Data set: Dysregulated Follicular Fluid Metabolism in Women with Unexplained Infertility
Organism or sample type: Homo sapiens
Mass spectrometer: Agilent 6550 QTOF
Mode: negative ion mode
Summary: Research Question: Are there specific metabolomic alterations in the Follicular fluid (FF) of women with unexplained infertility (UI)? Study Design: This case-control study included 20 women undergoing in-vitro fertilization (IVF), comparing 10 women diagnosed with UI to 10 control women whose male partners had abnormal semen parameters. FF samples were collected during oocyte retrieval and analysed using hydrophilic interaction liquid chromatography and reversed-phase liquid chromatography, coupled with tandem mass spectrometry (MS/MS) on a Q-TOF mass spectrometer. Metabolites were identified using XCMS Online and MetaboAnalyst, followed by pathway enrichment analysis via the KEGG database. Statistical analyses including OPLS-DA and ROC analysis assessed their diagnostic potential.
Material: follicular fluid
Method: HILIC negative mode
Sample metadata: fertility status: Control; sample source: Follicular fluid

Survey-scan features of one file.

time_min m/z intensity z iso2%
19.07 182.955 6.2e2 - -
19.07 216.810 5.7e2 - -
19.07 177.019 3.9e2 - -
19.08 228.961 9.7e2 - -
19.08 136.911 6.9e2 - -
19.08 248.906 6.2e2 - -
19.08 102.910 5.7e2 - -
19.10 190.928 9.6e2 - -
19.10 315.876 9.6e2 - -
19.10 297.977 8.5e2 - -
19.10 180.861 8.5e2 - -
19.10 252.988 8.2e2 - -
19.10 341.967 8.2e2 - -
19.10 176.958 6.9e2 - -
19.10 220.810 6.5e2 - -
19.10 243.955 6.5e2 - -
19.10 279.918 6.4e2 - -
19.10 178.864 6.4e2 - -
19.10 290.946 5.3e2 - -
19.10 194.905 4.9e2 - -
19.10 371.897 4.8e2 - -
19.10 287.947 4.2e2 - -
19.10 230.881 3.0e2 - -
19.10 136.984 2.7e2 - -
19.14 243.960 9.8e2 - -
19.14 253.989 9.5e2 - -
19.14 337.908 7.1e2 - -
19.14 137.024 6.9e2 - -
19.14 258.774 6.4e2 - -
19.14 180.900 6.3e2 - -
19.14 374.887 6.1e2 - -
19.14 340.965 5.5e2 - -
19.14 240.911 5.1e2 - -
19.14 182.898 4.9e2 - -
19.14 162.999 3.6e2 - -
19.19 146.902 6.9e2 - -
19.19 104.910 6.7e2 - -
19.19 104.927 6.3e2 - -
19.19 279.854 6.3e2 - -
19.19 208.915 5.8e2 - -
